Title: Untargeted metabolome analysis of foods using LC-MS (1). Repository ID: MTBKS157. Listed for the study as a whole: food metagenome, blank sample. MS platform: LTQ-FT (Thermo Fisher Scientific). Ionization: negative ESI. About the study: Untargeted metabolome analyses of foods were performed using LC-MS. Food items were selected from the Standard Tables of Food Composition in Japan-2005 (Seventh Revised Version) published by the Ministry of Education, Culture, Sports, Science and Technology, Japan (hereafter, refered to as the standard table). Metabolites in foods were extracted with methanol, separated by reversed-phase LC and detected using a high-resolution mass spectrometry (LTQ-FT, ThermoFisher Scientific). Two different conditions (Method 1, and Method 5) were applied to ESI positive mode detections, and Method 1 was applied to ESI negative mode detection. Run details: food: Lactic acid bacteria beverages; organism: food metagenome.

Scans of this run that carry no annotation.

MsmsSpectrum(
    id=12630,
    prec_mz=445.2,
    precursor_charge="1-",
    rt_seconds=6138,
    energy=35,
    masses=np.array([187.0,257.2,271.2,311.3,337.4,353.4,355.4,357.4,373.4,387.3,388.4,389.5,390.3,399.1,400.2,401.5,403.7,409.5,414.4,417.1,426.3,427.3]),
    heights=np.array([0.09,0.13,0.09,0.09,0.08,0.29,0.12,0.11,0.13,0.19,0.24,0.38,0.21,0.14,0.08,1.00,0.19,0.20,0.14,0.12,0.16,0.72])
)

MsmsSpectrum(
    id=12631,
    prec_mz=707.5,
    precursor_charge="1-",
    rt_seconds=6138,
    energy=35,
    masses=np.array([289.1,299.3,300.4,407.5,647.5,649.0,649.8,654.5,664.9,672.4,689.7,690.8]),
    heights=np.array([0.03,1.00,0.31,0.06,0.04,0.03,0.07,0.16,0.08,0.06,0.34,0.13])
)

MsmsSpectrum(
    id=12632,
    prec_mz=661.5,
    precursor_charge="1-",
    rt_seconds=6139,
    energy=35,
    masses=np.array([191.2,298.2,299.3,313.2,337.4,339.1,405.8,407.0,419.3,483.4,584.5,589.8,603.6,615.1,616.3,617.7,625.4,626.5,631.6,643.7,645.2,646.6]),
    heights=np.array([0.36,0.17,0.56,0.20,0.25,0.14,0.26,0.57,0.20,0.18,0.16,0.17,0.14,0.20,0.26,0.85,0.77,0.75,0.36,1.00,0.76,0.17])
)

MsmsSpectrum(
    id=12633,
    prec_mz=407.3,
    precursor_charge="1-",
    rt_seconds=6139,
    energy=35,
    masses=np.array([389.4,390.4]),
    heights=np.array([1.00,0.84])
)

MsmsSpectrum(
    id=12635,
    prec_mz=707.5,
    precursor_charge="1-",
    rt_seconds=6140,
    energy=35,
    masses=np.array([299.4,644.2,647.7,652.8,653.7,661.4,671.1,688.9,689.9]),
    heights=np.array([1.00,0.05,0.06,0.05,0.10,0.04,0.08,0.16,0.18])
)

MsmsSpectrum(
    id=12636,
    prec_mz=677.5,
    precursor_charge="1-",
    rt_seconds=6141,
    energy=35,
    masses=np.array([269.3,329.4,397.2,474.1,541.3,547.1,561.9,575.4,591.6,593.2,615.7,621.5,623.8,625.4,631.9,633.6,641.1,641.8,655.4,659.0,659.7,660.6]),
    heights=np.array([0.12,0.07,0.10,0.08,0.13,0.06,0.07,0.06,0.11,0.23,0.25,0.07,0.09,0.06,0.08,0.30,0.10,0.15,0.07,0.47,1.00,0.16])
)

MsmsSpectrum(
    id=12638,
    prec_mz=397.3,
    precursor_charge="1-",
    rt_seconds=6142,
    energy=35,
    masses=np.array([228.0,237.3,241.0,243.2,299.5,313.3,317.4,323.1,325.3,334.3,335.4,337.2,339.3,343.4,345.3,351.4,352.8,353.4,361.1,378.6,379.4]),
    heights=np.array([0.04,0.04,0.04,0.07,0.05,0.06,0.06,0.04,0.86,0.04,0.20,0.27,0.24,1.00,0.04,0.18,0.17,0.30,0.05,0.13,0.48])
)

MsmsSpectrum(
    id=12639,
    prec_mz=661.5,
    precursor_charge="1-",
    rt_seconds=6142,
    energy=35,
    masses=np.array([283.4,299.4,325.3,384.4,395.4,408.2,419.2,423.3,543.5,570.9,573.7,589.3,603.7,605.4,615.3,617.6,618.6,624.9,626.5,643.5,644.4,645.2]),
    heights=np.array([0.20,0.89,0.20,0.17,0.21,0.19,0.18,0.15,0.28,0.15,0.14,0.17,0.36,0.33,0.87,0.30,0.46,0.98,0.23,1.00,0.29,0.65])
)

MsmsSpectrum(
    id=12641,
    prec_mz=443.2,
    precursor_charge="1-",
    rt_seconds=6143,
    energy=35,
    masses=np.array([179.1,259.1,271.6,273.2,277.4,283.3,313.2,335.4,337.4,339.1,353.3,355.2,383.4,387.3,389.4,397.5,399.5,407.4,415.4,424.5,425.4,427.8]),
    heights=np.array([0.09,0.11,0.06,0.07,0.09,0.07,0.07,0.11,0.12,0.12,0.45,0.09,0.13,1.00,0.25,0.06,0.30,0.76,0.11,0.18,0.51,0.05])
)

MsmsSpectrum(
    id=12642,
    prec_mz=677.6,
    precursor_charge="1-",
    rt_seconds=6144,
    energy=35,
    masses=np.array([269.4,326.3,339.2,407.5,469.6,476.7,479.5,575.3,593.0,597.3,613.2,615.8,616.9,625.2,631.2,631.8,632.8,633.6,641.7,645.7,657.6,659.5]),
    heights=np.array([0.32,0.12,0.12,0.15,0.13,0.11,0.15,0.10,0.16,0.09,0.12,0.67,0.11,0.12,0.17,0.13,0.21,0.20,0.13,0.09,0.16,1.00])
)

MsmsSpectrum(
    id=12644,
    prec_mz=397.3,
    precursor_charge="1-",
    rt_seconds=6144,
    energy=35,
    masses=np.array([299.2,317.1,325.3,335.2,335.9,339.3,340.4,343.3,351.4,352.8,353.5,354.1,361.3,378.8,379.5]),
    heights=np.array([0.13,0.08,1.00,0.34,0.04,0.09,0.05,0.80,0.27,0.06,0.21,0.04,0.04,0.14,0.61])
)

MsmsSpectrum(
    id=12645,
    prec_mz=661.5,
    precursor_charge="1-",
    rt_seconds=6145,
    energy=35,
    masses=np.array([299.4,367.2,381.1,406.9,408.1,481.9,502.1,568.5,582.7,587.6,595.3,600.0,607.5,611.6,615.7,617.1,618.0,624.7,625.4,643.0,643.7,645.0]),
    heights=np.array([0.69,0.60,0.25,0.35,0.26,0.40,0.44,0.31,0.30,0.49,0.26,0.60,0.29,0.19,0.46,0.35,0.40,0.52,0.73,0.20,1.00,0.76])
)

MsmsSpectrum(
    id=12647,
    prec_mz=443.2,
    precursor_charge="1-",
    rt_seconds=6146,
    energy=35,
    masses=np.array([199.0,245.3,257.3,277.4,293.0,299.3,311.4,335.3,337.2,339.3,353.3,355.3,373.5,387.4,389.4,398.3,399.4,407.5,413.3,415.4,424.4,425.3]),
    heights=np.array([0.17,0.09,0.09,0.25,0.11,0.18,0.09,0.26,0.09,0.15,0.77,0.20,0.09,1.00,0.40,0.37,0.13,0.64,0.09,0.16,0.24,0.57])
)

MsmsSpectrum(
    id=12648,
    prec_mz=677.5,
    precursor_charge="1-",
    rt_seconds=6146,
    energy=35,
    masses=np.array([269.2,299.2,339.3,419.4,435.2,527.6,579.3,587.4,593.0,597.9,606.0,613.0,614.6,615.8,617.2,625.7,632.2,633.6,641.2,643.0,646.8,659.9]),
    heights=np.array([0.24,0.13,0.13,0.13,0.12,0.18,0.17,0.14,0.39,0.26,0.21,0.51,0.19,0.68,0.43,0.19,0.17,0.63,0.68,0.25,0.26,1.00])
)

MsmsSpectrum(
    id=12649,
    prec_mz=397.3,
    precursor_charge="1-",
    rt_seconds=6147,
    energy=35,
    masses=np.array([167.2,289.2,293.2,312.5,317.4,325.3,327.4,335.2,335.9,336.5,339.1,343.4,351.5,353.3,354.1,355.4,369.2,379.4,381.6]),
    heights=np.array([0.04,0.04,0.08,0.03,0.22,0.97,0.03,0.63,0.05,0.04,0.14,1.00,0.32,0.48,0.06,0.04,0.03,0.54,0.04])
)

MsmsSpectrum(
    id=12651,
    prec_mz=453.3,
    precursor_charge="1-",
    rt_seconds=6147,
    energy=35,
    masses=np.array([391.5,407.4,408.4,435.3,436.3]),
    heights=np.array([0.03,0.89,1.00,0.10,0.04])
)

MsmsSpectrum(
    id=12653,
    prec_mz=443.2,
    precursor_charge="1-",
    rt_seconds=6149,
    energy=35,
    masses=np.array([173.0,211.6,259.3,335.3,337.3,339.3,343.1,353.3,355.3,365.0,369.4,380.3,381.7,382.9,387.3,388.4,389.5,398.4,399.4,407.4,424.3,425.3]),
    heights=np.array([0.09,0.09,0.10,0.11,0.09,0.09,0.08,0.51,0.14,0.09,0.15,0.13,0.10,0.09,1.00,0.26,0.13,0.14,0.21,0.45,0.29,0.36])
)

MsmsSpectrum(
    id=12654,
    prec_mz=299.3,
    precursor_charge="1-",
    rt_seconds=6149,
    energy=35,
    masses=np.array([185.0,199.0,237.2,239.5,253.3,254.3,255.3,263.2,281.4,282.3]),
    heights=np.array([0.03,0.03,0.04,0.06,1.00,0.27,0.08,0.03,0.24,0.22])
)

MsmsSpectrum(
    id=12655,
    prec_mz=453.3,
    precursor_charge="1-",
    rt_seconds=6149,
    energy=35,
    masses=np.array([407.3,408.4,435.3,436.3]),
    heights=np.array([0.74,1.00,0.08,0.04])
)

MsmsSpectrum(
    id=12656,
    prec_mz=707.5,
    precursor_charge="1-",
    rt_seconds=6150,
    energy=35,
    masses=np.array([270.2,299.3,300.4,301.3,367.4,377.3,387.4,427.1,436.6,483.2,622.0,655.5,663.6,665.4,666.3,671.6,673.1,673.7,689.8,690.8,691.9,692.8]),
    heights=np.array([0.06,0.94,0.11,0.09,0.06,0.10,1.00,0.07,0.06,0.05,0.08,0.36,0.05,0.20,0.11,0.12,0.22,0.10,0.07,0.32,0.22,0.11])
)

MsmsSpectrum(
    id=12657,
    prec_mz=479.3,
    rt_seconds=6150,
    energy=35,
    masses=np.array([179.1,224.4,229.2,298.2,299.3,305.8,399.5,415.5,417.5,421.1,433.4,435.4,443.0,460.4,461.5,463.6]),
    heights=np.array([0.04,0.04,0.04,0.03,1.00,0.03,0.05,0.04,0.06,0.04,0.29,0.16,0.04,0.04,0.27,0.07])
)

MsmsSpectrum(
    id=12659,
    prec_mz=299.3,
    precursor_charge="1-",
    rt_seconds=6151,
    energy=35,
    masses=np.array([184.1,185.1,226.9,237.2,239.2,240.9,253.3,254.4,255.3,256.4,270.3,280.2,281.3,283.3]),
    heights=np.array([0.12,0.04,0.05,0.14,0.09,0.09,1.00,0.26,0.07,0.06,0.04,0.08,0.17,0.05])
)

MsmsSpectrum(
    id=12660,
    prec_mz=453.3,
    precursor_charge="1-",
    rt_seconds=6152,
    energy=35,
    masses=np.array([407.3,435.2]),
    heights=np.array([1.00,0.06])
)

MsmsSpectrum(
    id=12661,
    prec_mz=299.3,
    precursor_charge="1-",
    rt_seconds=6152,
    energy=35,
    masses=np.array([237.4,238.3,239.4,240.3,253.3,254.2,255.3,256.2,273.2,281.3,282.3,283.1,284.2]),
    heights=np.array([0.04,0.04,0.06,0.04,1.00,0.22,0.11,0.05,0.04,0.30,0.15,0.07,0.09])
)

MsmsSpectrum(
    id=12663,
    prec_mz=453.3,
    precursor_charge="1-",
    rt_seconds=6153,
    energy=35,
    masses=np.array([407.4,408.5,435.3,436.1]),
    heights=np.array([0.94,1.00,0.07,0.07])
)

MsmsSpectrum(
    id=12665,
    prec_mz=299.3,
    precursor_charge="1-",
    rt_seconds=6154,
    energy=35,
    masses=np.array([183.8,185.0,237.1,239.3,252.6,253.3,254.3,255.2,263.3,280.5,281.4,283.1,284.2]),
    heights=np.array([0.05,0.07,0.14,0.11,0.04,1.00,0.42,0.10,0.09,0.08,0.25,0.12,0.04])
)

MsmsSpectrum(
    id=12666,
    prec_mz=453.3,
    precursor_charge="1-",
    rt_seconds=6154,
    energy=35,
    masses=np.array([407.3,435.2]),
    heights=np.array([1.00,0.05])
)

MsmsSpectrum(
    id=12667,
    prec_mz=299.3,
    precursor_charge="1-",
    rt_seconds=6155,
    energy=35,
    masses=np.array([185.1,200.1,237.3,238.4,239.3,240.2,253.3,254.4,255.3,256.0,264.1,279.4,281.2,282.3,284.3]),
    heights=np.array([0.06,0.03,0.03,0.04,0.16,0.05,1.00,0.38,0.14,0.15,0.05,0.03,0.33,0.21,0.04])
)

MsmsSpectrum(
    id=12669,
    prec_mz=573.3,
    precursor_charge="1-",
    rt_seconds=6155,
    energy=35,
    masses=np.array([519.5]),
    heights=np.array([1.00])
)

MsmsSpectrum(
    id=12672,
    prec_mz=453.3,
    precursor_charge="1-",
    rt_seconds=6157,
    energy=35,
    masses=np.array([407.3,435.2]),
    heights=np.array([1.00,0.05])
)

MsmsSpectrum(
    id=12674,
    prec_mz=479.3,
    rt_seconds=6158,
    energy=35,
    masses=np.array([179.0,210.8,299.3,419.5,423.2,433.4,435.4,443.1,461.5,462.4,463.4]),
    heights=np.array([0.04,0.03,1.00,0.03,0.04,0.32,0.12,0.07,0.16,0.05,0.13])
)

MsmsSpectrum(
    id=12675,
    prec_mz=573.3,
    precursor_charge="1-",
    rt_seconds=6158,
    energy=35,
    masses=np.array([519.5,537.5]),
    heights=np.array([1.00,0.03])
)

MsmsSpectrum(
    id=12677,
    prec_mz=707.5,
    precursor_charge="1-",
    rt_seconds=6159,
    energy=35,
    masses=np.array([299.2,300.3,672.2,689.8,690.7]),
    heights=np.array([1.00,0.15,0.04,0.12,0.06])
)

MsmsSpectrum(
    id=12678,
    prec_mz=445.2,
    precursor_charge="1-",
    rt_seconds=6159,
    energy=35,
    masses=np.array([137.1,164.2,239.4,241.2,253.4,329.4,341.5,353.3,357.3,381.1,383.4,385.0,388.3,390.4,399.4,400.2,401.1,407.3,408.4,409.4,426.3,427.4]),
    heights=np.array([0.11,0.11,0.17,0.13,0.13,0.15,0.18,0.31,0.11,0.31,0.30,0.18,1.00,0.34,0.30,0.17,0.28,0.40,0.13,0.72,0.19,0.57])
)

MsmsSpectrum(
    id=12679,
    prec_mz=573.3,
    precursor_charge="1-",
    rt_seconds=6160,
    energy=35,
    masses=np.array([519.4,555.6]),
    heights=np.array([1.00,0.05])
)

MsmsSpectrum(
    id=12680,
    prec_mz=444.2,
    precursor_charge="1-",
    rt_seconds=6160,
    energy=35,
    masses=np.array([165.3,179.0,231.9,242.3,313.6,354.3,375.4,383.3,384.4,387.0,387.6,388.5,389.4,390.4,398.4,399.5,400.3,401.3,407.7,408.4,425.4,426.3]),
    heights=np.array([0.13,0.13,0.12,0.14,0.17,0.20,0.09,0.23,0.10,0.10,1.00,0.31,0.50,0.12,0.11,0.21,0.37,0.09,0.62,0.29,0.30,0.46])
)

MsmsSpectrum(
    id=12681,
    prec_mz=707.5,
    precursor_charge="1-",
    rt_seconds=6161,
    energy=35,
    masses=np.array([253.2,299.4,300.3,301.3,387.4,395.3,437.4,441.6,455.1,477.5,549.4,608.1,621.3,628.7,637.7,647.7,655.4,665.2,666.1,673.4,690.6,691.5]),
    heights=np.array([0.07,0.70,0.34,0.05,1.00,0.05,0.10,0.05,0.09,0.06,0.05,0.07,0.07,0.07,0.07,0.06,0.23,0.08,0.15,0.12,0.17,0.11])
)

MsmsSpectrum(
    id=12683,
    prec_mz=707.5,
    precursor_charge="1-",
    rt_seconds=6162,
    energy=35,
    masses=np.array([299.2,449.7,644.8,645.9,653.4,669.1,671.0,671.7,688.8,689.6]),
    heights=np.array([1.00,0.03,0.07,0.03,0.16,0.05,0.04,0.03,0.10,0.08])
)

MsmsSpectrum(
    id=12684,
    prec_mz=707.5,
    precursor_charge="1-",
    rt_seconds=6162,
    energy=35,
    masses=np.array([299.3,300.4,606.8,620.0,652.8,654.6,663.4,670.5,671.1,689.8,690.8]),
    heights=np.array([1.00,0.22,0.04,0.03,0.03,0.11,0.03,0.05,0.03,0.17,0.07])
)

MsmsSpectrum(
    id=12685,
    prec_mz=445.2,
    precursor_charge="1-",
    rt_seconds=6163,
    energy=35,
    masses=np.array([294.4,335.3,339.3,353.5,354.3,361.5,381.0,387.4,388.4,389.4,398.3,399.3,400.1,401.2,403.4,407.3,408.5,409.3,417.3,426.5,427.3,438.1]),
    heights=np.array([0.51,0.42,0.24,0.20,0.22,0.18,0.47,0.20,0.53,0.55,0.19,0.35,0.36,0.95,0.22,0.41,0.24,0.21,0.26,0.34,1.00,0.20])
)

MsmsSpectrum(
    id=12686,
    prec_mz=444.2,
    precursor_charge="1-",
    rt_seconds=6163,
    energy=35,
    masses=np.array([179.1,230.2,245.1,255.1,305.5,313.8,353.1,354.4,356.5,368.4,372.5,385.3,386.4,387.5,389.3,390.6,398.0,399.9,407.5,408.5,425.3,426.3]),
    heights=np.array([0.17,0.05,0.07,0.06,0.08,0.06,0.06,0.14,0.09,0.06,0.05,0.09,0.07,1.00,0.33,0.07,0.07,0.35,0.39,0.31,0.27,0.07])
)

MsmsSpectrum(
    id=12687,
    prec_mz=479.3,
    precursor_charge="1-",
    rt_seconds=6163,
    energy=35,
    masses=np.array([299.3,355.9,385.3,393.1,417.5,418.9,433.5,435.6,447.3,461.5,463.6,477.0]),
    heights=np.array([1.00,0.03,0.05,0.03,0.11,0.06,0.22,0.22,0.07,0.24,0.05,0.03])
)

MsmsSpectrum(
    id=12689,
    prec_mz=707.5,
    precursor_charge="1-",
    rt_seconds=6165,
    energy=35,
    masses=np.array([299.4,562.8,644.7,647.6,653.3,661.5,663.6,671.2,688.8,689.8]),
    heights=np.array([1.00,0.04,0.09,0.06,0.09,0.06,0.06,0.07,0.08,0.13])
)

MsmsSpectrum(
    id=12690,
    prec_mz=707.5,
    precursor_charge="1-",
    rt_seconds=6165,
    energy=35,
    masses=np.array([299.3,300.4,356.2,359.3,360.3,437.5,465.6,645.9,647.8,651.7,654.4,664.4,665.5,672.3,673.8,689.7,690.7]),
    heights=np.array([1.00,0.31,0.03,0.04,0.03,0.05,0.04,0.04,0.05,0.04,0.06,0.04,0.05,0.08,0.04,0.22,0.08])
)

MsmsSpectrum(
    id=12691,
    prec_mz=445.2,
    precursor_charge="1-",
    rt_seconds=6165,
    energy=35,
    masses=np.array([180.9,276.2,353.4,354.8,355.5,357.4,371.3,381.1,382.7,384.8,388.4,389.3,398.3,399.5,400.5,401.3,407.5,408.5,409.4,426.6,427.4,429.7]),
    heights=np.array([0.25,0.19,0.59,0.21,0.48,0.19,0.24,0.80,0.26,0.27,0.72,0.33,0.28,0.24,0.38,0.88,0.27,0.49,1.00,0.43,0.72,0.28])
)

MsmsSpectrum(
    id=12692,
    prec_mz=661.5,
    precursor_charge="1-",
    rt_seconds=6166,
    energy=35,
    masses=np.array([250.1,299.3,311.4,319.1,363.5,369.2,415.3,429.6,487.8,561.6,601.8,603.3,607.3,613.8,615.2,617.6,618.6,625.5,634.3,643.4,644.8,645.7]),
    heights=np.array([0.31,0.76,0.65,0.20,0.24,0.27,0.35,0.27,0.20,0.19,0.35,0.27,0.34,0.27,0.47,0.37,0.25,0.23,0.28,0.73,1.00,0.28])
)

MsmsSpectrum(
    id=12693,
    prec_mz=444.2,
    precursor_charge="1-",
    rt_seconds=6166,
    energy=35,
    masses=np.array([143.1,178.8,241.5,257.2,285.3,335.3,340.1,354.4,355.6,369.2,383.5,387.4,388.4,389.4,399.4,400.3,407.4,408.5,415.3,425.2,426.2,427.5]),
    heights=np.array([0.08,0.18,0.12,0.09,0.15,0.13,0.10,0.09,0.09,0.17,0.14,1.00,0.30,0.27,0.13,0.35,0.19,0.21,0.15,0.54,0.15,0.16])
)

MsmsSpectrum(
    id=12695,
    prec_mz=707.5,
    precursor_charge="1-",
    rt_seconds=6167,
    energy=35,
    masses=np.array([299.3,365.5,453.1,581.6,604.2,609.5,635.2,644.9,646.0,647.5,651.4,653.4,661.2,663.7,669.8,671.1,688.8,689.8]),
    heights=np.array([1.00,0.03,0.03,0.03,0.04,0.04,0.03,0.06,0.05,0.04,0.04,0.16,0.04,0.06,0.08,0.12,0.20,0.25])
)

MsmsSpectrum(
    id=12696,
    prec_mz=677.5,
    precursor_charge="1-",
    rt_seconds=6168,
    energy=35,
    masses=np.array([269.2,407.3,409.6,473.6,492.4,519.6,530.8,559.2,575.9,589.5,596.1,613.2,615.8,618.8,620.1,623.3,631.7,633.1,633.9,641.4,654.6,659.8]),
    heights=np.array([0.11,0.08,0.05,0.06,0.07,0.07,0.05,0.06,0.06,0.09,0.09,0.11,0.38,0.07,0.15,0.06,0.13,0.09,0.14,0.48,0.14,1.00])
)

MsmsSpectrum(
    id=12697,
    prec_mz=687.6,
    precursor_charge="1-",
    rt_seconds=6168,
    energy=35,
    masses=np.array([641.8]),
    heights=np.array([1.00])
)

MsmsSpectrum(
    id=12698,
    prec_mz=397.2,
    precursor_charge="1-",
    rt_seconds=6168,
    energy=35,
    masses=np.array([185.3,194.9,265.2,285.1,311.2,325.4,329.2,335.5,337.0,339.3,343.4,351.5,353.3,361.1,367.5,369.2,378.5,379.5]),
    heights=np.array([0.06,0.04,0.03,0.07,0.04,1.00,0.11,0.45,0.06,0.37,0.86,0.19,0.33,0.07,0.17,0.06,0.04,0.55])
)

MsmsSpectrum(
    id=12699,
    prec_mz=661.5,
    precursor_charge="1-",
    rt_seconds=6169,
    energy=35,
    masses=np.array([227.2,237.2,327.4,465.3,469.5,475.2,519.5,561.6,575.6,593.4,600.0,611.6,615.4,617.6,623.4,625.6,626.3,633.6,643.4,644.5,645.3,646.1]),
    heights=np.array([0.15,0.15,0.31,0.15,0.15,0.34,0.42,0.27,0.13,0.15,0.26,0.24,0.31,0.59,0.17,0.16,0.23,0.14,1.00,0.19,0.56,0.23])
)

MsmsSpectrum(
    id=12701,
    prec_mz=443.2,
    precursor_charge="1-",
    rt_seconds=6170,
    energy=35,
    masses=np.array([143.0,213.5,225.2,227.0,253.3,259.4,325.4,335.2,343.3,353.1,380.4,381.3,387.4,388.5,389.5,397.1,399.3,400.3,407.5,424.7,425.4,441.4]),
    heights=np.array([0.15,0.14,0.12,0.15,0.16,0.13,0.13,0.19,0.19,1.00,0.24,0.18,1.00,0.21,0.25,0.15,0.19,0.12,0.87,0.52,0.68,0.13])
)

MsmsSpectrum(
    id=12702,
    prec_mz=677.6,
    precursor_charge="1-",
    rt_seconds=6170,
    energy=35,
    masses=np.array([269.1,309.0,339.5,422.6,563.3,591.2,597.7,603.4,605.5,613.3,615.7,618.4,619.6,625.6,631.8,632.7,633.6,635.6,641.7,659.1,659.8,660.9]),
    heights=np.array([0.22,0.09,0.13,0.12,0.09,0.15,0.11,0.18,0.12,0.32,0.67,0.08,0.17,0.08,0.30,0.16,0.39,0.13,0.26,0.39,1.00,0.11])
)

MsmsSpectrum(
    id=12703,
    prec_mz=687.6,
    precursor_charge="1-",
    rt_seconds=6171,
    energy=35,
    masses=np.array([641.8]),
    heights=np.array([1.00])
)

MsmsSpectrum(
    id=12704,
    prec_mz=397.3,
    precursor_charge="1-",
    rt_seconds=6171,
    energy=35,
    masses=np.array([240.9,285.4,291.0,299.3,311.3,319.3,324.5,325.4,329.6,335.4,337.1,339.2,340.5,343.4,351.7,352.8,353.5,354.3,359.2,361.4,367.4,379.2]),
    heights=np.array([0.04,0.07,0.07,0.05,0.06,0.09,0.05,0.88,0.04,0.63,0.26,0.26,0.08,1.00,0.04,0.11,0.45,0.12,0.06,0.10,0.10,0.55])
)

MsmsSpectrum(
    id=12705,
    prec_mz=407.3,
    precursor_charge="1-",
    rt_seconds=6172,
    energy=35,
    masses=np.array([389.3,390.4]),
    heights=np.array([0.81,1.00])
)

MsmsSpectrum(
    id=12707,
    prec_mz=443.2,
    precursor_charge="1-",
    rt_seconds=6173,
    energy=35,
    masses=np.array([179.0,213.2,235.2,244.8,255.1,264.1,277.4,281.3,287.2,295.3,353.2,355.5,373.4,383.4,387.5,389.4,397.4,398.2,399.4,407.4,424.3,425.4]),
    heights=np.array([0.10,0.18,0.11,0.08,0.10,0.10,0.18,0.08,0.12,0.14,0.37,0.13,0.10,0.10,0.73,0.13,0.19,0.15,0.27,1.00,0.13,0.31])
)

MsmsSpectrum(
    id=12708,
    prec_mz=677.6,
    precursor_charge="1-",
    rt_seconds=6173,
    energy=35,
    masses=np.array([228.9,287.0,416.5,497.0,531.5,549.6,577.0,593.0,597.4,613.1,615.6,617.0,617.8,619.7,626.0,631.5,633.2,634.2,641.6,647.7,659.6,660.8]),
    heights=np.array([0.16,0.15,0.32,0.30,0.16,0.22,0.25,0.32,0.17,0.47,0.63,0.25,0.32,0.29,0.19,0.24,0.44,0.24,0.65,0.14,1.00,0.18])
)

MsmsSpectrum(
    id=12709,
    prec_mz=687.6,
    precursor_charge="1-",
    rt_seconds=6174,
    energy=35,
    masses=np.array([641.7,651.5,669.7]),
    heights=np.array([1.00,0.03,0.06])
)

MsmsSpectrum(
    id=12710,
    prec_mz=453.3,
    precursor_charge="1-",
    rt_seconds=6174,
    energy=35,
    masses=np.array([407.3,408.3,435.2,436.2]),
    heights=np.array([1.00,0.94,0.08,0.06])
)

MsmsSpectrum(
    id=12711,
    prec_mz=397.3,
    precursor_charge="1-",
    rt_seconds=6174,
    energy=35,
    masses=np.array([269.3,285.0,295.3,311.1,312.1,313.4,322.9,325.4,329.6,335.4,339.3,343.4,351.5,352.9,353.8,367.5,377.5,379.3]),
    heights=np.array([0.06,0.05,0.06,0.05,0.04,0.03,0.06,1.00,0.03,0.33,0.23,0.85,0.11,0.19,0.09,0.09,0.04,0.53])
)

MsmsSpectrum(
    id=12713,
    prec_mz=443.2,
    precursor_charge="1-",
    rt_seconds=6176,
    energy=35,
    masses=np.array([145.3,179.0,257.2,277.4,293.2,311.3,337.5,353.4,355.6,369.4,371.1,381.6,383.5,387.3,388.1,389.4,397.4,399.5,407.3,414.6,424.5,425.5]),
    heights=np.array([0.10,0.09,0.07,0.07,0.07,0.09,0.08,0.45,0.07,0.08,0.08,0.13,0.10,1.00,0.13,0.27,0.14,0.33,0.59,0.08,0.19,0.25])
)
